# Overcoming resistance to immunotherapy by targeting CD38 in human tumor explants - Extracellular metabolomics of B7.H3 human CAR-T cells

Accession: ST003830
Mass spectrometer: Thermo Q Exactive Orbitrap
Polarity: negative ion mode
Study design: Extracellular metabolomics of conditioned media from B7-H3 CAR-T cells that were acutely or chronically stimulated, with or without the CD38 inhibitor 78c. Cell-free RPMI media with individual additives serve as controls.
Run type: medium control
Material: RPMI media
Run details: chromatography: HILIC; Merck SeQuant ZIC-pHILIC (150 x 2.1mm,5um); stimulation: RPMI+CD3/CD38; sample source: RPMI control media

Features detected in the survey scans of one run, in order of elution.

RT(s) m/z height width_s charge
22 143.915 2.3e5 6 -
26 107.036 1.3e6 5 -
26 106.041 1.2e6 5 -
26 232.924 1.0e6 5 -
26 132.056 9.4e5 5 -
26 145.052 6.4e5 5 -
26 148.051 5.3e5 5 -
26 121.052 5.2e5 6 -
26 163.062 5.1e5 5 -
26 122.036 4.6e5 5 -
26 131.036 4.2e5 4 -
26 134.036 3.9e5 5 -
26 133.052 3.6e5 5 -
26 136.051 3.5e5 5 -
26 175.062 3.2e5 5 -
26 171.067 3.0e5 5 -
26 118.041 2.9e5 5 -
26 292.891 2.8e5 5 -
26 370.868 2.7e5 5 -
26 310.902 2.7e5 5 -
26 157.052 2.5e5 5 -
26 159.067 2.3e5 5 -
34 166.054 1.6e6 11 -
34 95.980 8.8e5 32 -
39 96.977 6.2e5 26 -
46 166.054 1.6e6 10 -
50 116.928 9.1e5 12 -
52 106.041 1.6e6 5 1
52 107.036 1.3e6 5 -
52 232.924 1.1e6 5 -
52 132.056 8.7e5 4 -
52 145.052 7.2e5 4 -
52 131.036 6.5e5 5 -
52 109.040 6.1e5 6 -
52 96.977 5.8e5 12 -
52 122.036 5.2e5 5 -
52 148.051 5.2e5 5 -
52 121.052 5.0e5 5 -
52 163.062 4.8e5 5 -
52 134.036 4.3e5 5 -
52 133.052 4.0e5 4 -
52 136.051 3.8e5 5 -
52 171.067 3.8e5 5 -
52 118.041 3.6e5 5 -
52 370.869 3.5e5 6 -
52 292.891 3.0e5 5 -
52 130.041 3.0e5 4 -
52 175.062 3.0e5 4 -
52 157.052 2.8e5 5 -
52 310.902 2.7e5 4 -
52 108.020 2.5e5 5 -
52 121.040 2.5e5 5 -
52 120.056 2.4e5 5 -
52 159.067 2.3e5 5 -
57 96.977 6.2e5 8 -
59 116.928 8.8e5 59 -
61 100.985 1.0e6 10 -
69 100.985 1.0e6 7 -
70 98.024 5.9e5 7 -
77 106.041 1.5e6 5 -
77 107.036 8.8e5 5 -
77 132.056 6.8e5 5 -
77 232.924 4.5e5 13 -
77 145.052 4.5e5 5 -
77 131.036 4.1e5 5 -
77 134.036 3.4e5 5 -
77 148.051 3.2e5 5 -
77 122.036 3.2e5 7 -
77 163.062 3.0e5 5 -
77 133.052 2.9e5 5 -
77 121.052 2.7e5 5 -
77 171.067 2.6e5 5 -
77 118.041 2.4e5 5 -
82 98.024 6.2e5 18 -
91 100.985 1.1e6 11 -
92 106.041 2.4e6 5 -
92 107.036 1.5e6 5 -
92 132.056 1.2e6 5 -
92 109.040 1.1e6 5 -
92 145.052 8.2e5 5 -
92 121.052 8.2e5 6 -
92 148.051 7.1e5 5 -
92 136.051 6.7e5 5 -
92 163.062 6.6e5 5 -
92 131.036 6.0e5 5 -
92 122.036 5.6e5 5 -
92 171.067 5.6e5 5 -
92 175.062 4.3e5 5 -
92 157.051 4.1e5 7 -
92 120.056 3.5e5 5 -
92 159.067 3.2e5 5 -
92 147.067 3.1e5 5 -
92 189.078 3.1e5 6 -
92 162.067 3.1e5 5 -
92 150.067 2.9e5 5 -
92 186.078 2.3e5 5 -
93 232.924 1.8e6 5 -
93 154.947 1.3e6 5 -
93 292.891 5.8e5 5 -
93 370.868 5.5e5 14 -
93 310.901 4.5e5 7 -
93 194.939 3.7e5 7 -
93 173.957 2.7e5 10 -
93 233.924 2.5e5 5 -
94 287.142 2.1e6 12 2
95 280.134 1.9e6 12 2
95 655.422 3.7e5 12 -
95 286.134 3.5e5 15 2
96 697.293 4.7e5 12 1
96 820.573 4.5e5 16 -
96 569.243 4.4e5 10 -
96 489.276 4.0e5 13 -
96 587.384 3.3e5 7 -
96 281.132 2.6e5 5 -
96 870.587 2.5e5 14 1
98 499.148 4.0e5 8 1
98 421.225 3.9e5 15 1
98 915.601 2.6e5 13 1
99 266.118 1.0e6 15 2
99 671.143 5.0e5 12 -
99 311.294 5.0e5 9 -
99 763.563 4.1e5 16 -
99 239.148 3.8e5 16 -
99 479.303 3.1e5 14 -
99 846.589 2.6e5 16 -
100 274.123 2.0e6 16 2
100 109.040 1.5e6 5 -
100 132.056 1.5e6 5 -
100 148.051 1.4e6 6 -
100 465.288 1.4e6 12 1
100 232.924 1.3e6 5 -
100 145.051 1.1e6 5 -
100 163.062 1.0e6 5 -
100 121.052 9.8e5 8 -
100 122.036 9.7e5 5 -
100 136.051 9.3e5 8 -
100 131.036 8.1e5 5 -
100 259.612 8.1e5 14 2
100 134.036 7.3e5 7 -
100 171.067 5.9e5 6 -
100 175.062 5.7e5 9 -
100 150.067 5.5e5 7 -
100 133.052 5.3e5 8 -
100 124.051 4.9e5 8 -
100 83.025 4.7e5 7 -
100 110.036 4.6e5 7 -
100 147.067 4.6e5 10 -
100 120.056 4.6e5 8 -
100 239.139 4.4e5 16 -
100 179.057 4.2e5 6 -
100 111.020 4.2e5 9 -
100 162.067 4.1e5 8 -
100 108.020 4.1e5 9 -
100 177.078 3.9e5 8 -
100 130.041 3.8e5 12 -
100 161.046 3.8e5 10 -
100 166.062 3.8e5 9 -
100 113.035 3.7e5 12 -
100 157.052 3.7e5 8 -
100 91.030 3.6e5 13 -
100 222.092 3.6e5 12 -
100 202.073 3.5e5 8 -
100 187.062 3.4e5 13 -
100 121.040 3.4e5 8 -
100 82.041 3.3e5 6 -
100 159.067 3.3e5 8 -
100 152.046 3.1e5 7 -
100 463.224 3.0e5 15 -
100 178.062 3.0e5 8 -
100 137.035 3.0e5 16 -
100 164.046 3.0e5 15 -
100 292.890 2.9e5 16 -
100 123.056 2.9e5 17 -
100 97.040 2.7e5 8 -
100 172.062 2.7e5 9 -
100 151.051 2.7e5 8 -
100 92.025 2.6e5 8 -
100 260.108 2.5e5 15 -
100 125.035 2.5e5 13 -
100 119.025 2.5e5 9 -
100 357.300 2.3e5 10 -
101 451.272 6.3e5 12 1
101 313.077 6.0e5 15 -
101 547.260 5.8e5 14 1
101 269.248 5.1e5 14 -
101 282.251 4.8e5 14 -
101 467.304 4.7e5 15 -
101 280.116 4.6e5 9 -
101 258.121 3.9e5 14 -
101 868.573 3.0e5 15 -
101 821.576 2.6e5 13 -
101 381.134 2.4e5 12 -
102 435.957 1.5e6 10 1
102 281.124 9.1e5 18 -
102 323.168 8.7e5 13 1
102 485.133 8.1e5 16 1
102 329.248 8.1e5 12 1
102 183.011 7.3e5 12 -
102 388.155 4.9e5 14 1
102 297.116 4.0e5 8 -
102 395.150 3.2e5 13 -
102 437.257 2.5e5 10 -
102 363.220 2.3e5 7 -
103 327.232 2.6e6 13 1
103 166.054 1.9e6 58 -
103 374.244 1.7e6 13 1
103 225.132 7.8e5 14 2
103 305.248 6.8e5 10 1
103 118.041 4.4e5 10 -
103 221.085 4.4e5 9 -
103 686.423 2.8e5 12 -
103 149.046 2.6e5 8 -
103 267.232 2.4e5 14 -
103 393.277 2.3e5 12 -
105 303.232 2.4e6 13 1
105 309.152 1.6e6 10 1
105 283.137 1.5e6 10 1
105 295.137 1.3e6 10 1
105 279.232 1.3e6 13 1
105 283.110 1.2e6 10 1
105 265.147 9.2e5 12 -
105 301.216 7.6e5 14 1
105 471.117 6.9e5 13 1
105 403.306 4.4e5 12 -
105 341.179 3.4e5 13 -
105 447.134 3.3e5 10 -
105 269.121 3.3e5 9 -
105 351.161 3.1e5 13 -
105 369.980 2.8e5 12 -
105 672.405 2.6e5 12 -
105 230.090 2.5e5 14 -
105 329.269 2.5e5 13 -
105 277.217 2.4e5 13 -
105 337.145 2.4e5 15 -
105 355.167 2.3e5 12 -
105 283.101 2.3e5 8 -
106 227.201 1.4e6 18 1
106 343.227 8.7e5 12 1
106 345.243 4.4e5 14 -
106 313.148 3.8e5 12 -
106 258.103 3.7e5 14 2
106 241.216 3.6e5 17 -
106 385.178 3.6e5 13 -
106 632.361 3.0e5 12 -
106 281.626 3.0e5 14 -
106 133.066 2.6e5 14 -
106 329.186 2.4e5 13 -
106 115.040 2.4e5 16 -
107 413.197 2.4e6 16 1
107 407.164 2.0e6 10 1
107 337.053 1.2e6 10 1
107 359.222 1.2e6 12 1
107 279.123 1.1e6 17 1
107 361.238 8.7e5 13 1
107 327.163 6.2e5 12 -
107 280.952 5.6e5 7 -
107 482.175 3.8e5 12 -
107 216.074 3.1e5 8 -
107 299.258 3.0e5 13 -
107 205.159 3.0e5 17 -
107 240.058 3.0e5 12 -
107 229.082 2.7e5 14 -
107 311.132 2.6e5 12 -
107 349.111 2.5e5 8 -
107 343.285 2.5e5 13 -
107 307.137 2.4e5 9 -
107 325.168 2.3e5 8 -
107 293.212 2.2e5 7 -
108 239.059 2.3e6 13 -
108 293.644 1.4e6 14 2
108 253.217 1.4e6 13 1
108 269.211 1.1e6 15 1
108 277.144 9.2e5 12 -
108 379.215 8.2e5 12 1
108 335.222 7.7e5 13 -
108 280.621 7.1e5 12 -
108 319.227 6.5e5 13 1
108 236.104 5.5e5 15 -
108 239.129 4.3e5 16 -
108 269.085 3.0e5 9 -
108 251.201 2.5e5 12 -
108 399.221 2.4e5 10 -
108 267.107 2.4e5 15 -
109 481.235 1.3e6 17 1
109 329.169 8.7e5 12 2
109 482.294 7.8e5 13 1
109 189.104 7.5e5 12 2
109 257.175 7.3e5 12 -
109 271.227 6.5e5 14 1
109 274.047 4.1e5 9 -
109 221.154 3.8e5 23 -
109 333.206 2.9e5 9 -
109 255.069 2.8e5 8 -
109 283.228 2.6e5 8 -
109 317.211 2.6e5 12 -
109 309.170 2.4e5 10 -
109 286.636 2.2e5 9 -
110 199.170 2.5e6 12 1
110 216.124 1.4e6 12 1
110 231.069 1.1e6 7 1
110 223.028 1.1e6 15 -
110 483.251 7.5e5 14 1
110 353.048 7.1e5 12 1
110 279.629 6.4e5 10 -
110 255.246 4.7e5 5 -
110 401.087 4.6e5 9 -
110 377.200 4.2e5 9 -
110 337.238 4.1e5 13 -
110 381.079 3.5e5 10 -
110 188.096 3.2e5 8 -
110 213.185 3.1e5 7 -
110 295.227 2.8e5 13 -
110 328.161 2.7e5 7 -
110 293.121 2.2e5 12 -
111 351.127 9.0e5 12 1
111 285.043 5.8e5 8 -
111 455.219 5.2e5 13 -
111 315.253 4.5e5 9 -
111 459.252 4.0e5 13 -
111 365.200 3.0e5 13 -
111 245.048 2.9e5 7 -
111 195.139 2.6e5 8 -
111 301.642 2.6e5 9 -
111 271.027 2.4e5 7 -
111 549.101 2.2e5 10 -
113 257.048 2.4e6 9 -
113 457.235 2.2e6 14 1
113 185.154 2.0e6 10 1
113 377.233 8.5e5 10 1
113 582.341 8.4e5 13 1
113 604.327 5.5e5 13 1
113 375.217 4.8e5 9 -
113 283.074 4.6e5 7 -
113 311.222 4.0e5 10 -
113 313.238 3.9e5 14 -
113 371.015 3.5e5 8 -
113 415.215 2.6e5 7 -
113 255.033 2.5e5 6 -
113 373.201 2.3e5 10 -
114 435.251 1.5e6 18 -
114 329.233 1.4e6 14 -
114 556.325 1.1e6 9 -
114 409.236 5.4e5 8 -
114 241.054 4.7e5 7 -
114 211.134 3.3e5 7 -
114 261.149 3.1e5 6 -
114 502.218 2.6e5 5 -
114 391.212 2.3e5 9 -
115 231.033 2.4e6 8 -
115 272.124 1.6e6 16 -
115 407.220 1.3e6 18 -
115 290.996 1.1e6 7 -
115 353.233 9.3e5 7 -
115 347.107 7.2e5 5 -
115 554.310 4.0e5 8 -
115 630.343 3.9e5 14 -
115 434.239 2.9e5 7 -
116 181.054 2.3e6 8 -
116 149.009 1.1e6 6 -
116 395.066 8.0e5 21 -
116 175.088 4.0e5 8 -
117 213.022 2.6e6 7 -
117 483.168 2.2e6 13 -
117 645.268 2.0e6 9 -
117 351.184 1.3e6 7 -
117 166.040 8.3e5 6 -
118 433.016 1.4e6 11 -
118 631.252 1.4e6 5 -
118 385.075 1.3e6 9 -
118 95.980 1.2e6 101 -
118 72.999 8.9e5 8 -
118 227.038 7.4e5 7 -
118 76.577 3.8e5 9 -
119 149.043 1.3e6 11 -
119 369.068 9.4e5 11 -
119 96.977 9.3e5 115 -
119 659.283 9.2e5 10 -
119 71.991 5.1e5 10 -
121 83.274 2.4e6 9 -
121 74.246 1.9e6 7 -
121 228.126 1.8e6 7 -
121 273.132 1.5e6 13 -
121 74.245 1.4e6 7 -
121 250.985 1.3e6 9 -
121 158.028 1.1e6 9 -
121 98.024 9.8e5 35 -
121 705.148 9.4e5 9 -
121 99.986 8.4e5 9 -
121 396.086 7.7e5 15 -
121 74.356 7.1e5 6 -
121 72.277 6.9e5 8 -
121 91.740 6.2e5 13 -
121 151.040 5.3e5 14 -
122 74.005 2.5e6 8 -
122 551.062 5.9e5 11 -
123 155.107 1.6e6 9 -
123 174.038 1.3e6 10 -
123 544.178 1.1e6 8 -
123 332.927 1.1e6 10 -
123 365.215 7.0e5 10 -
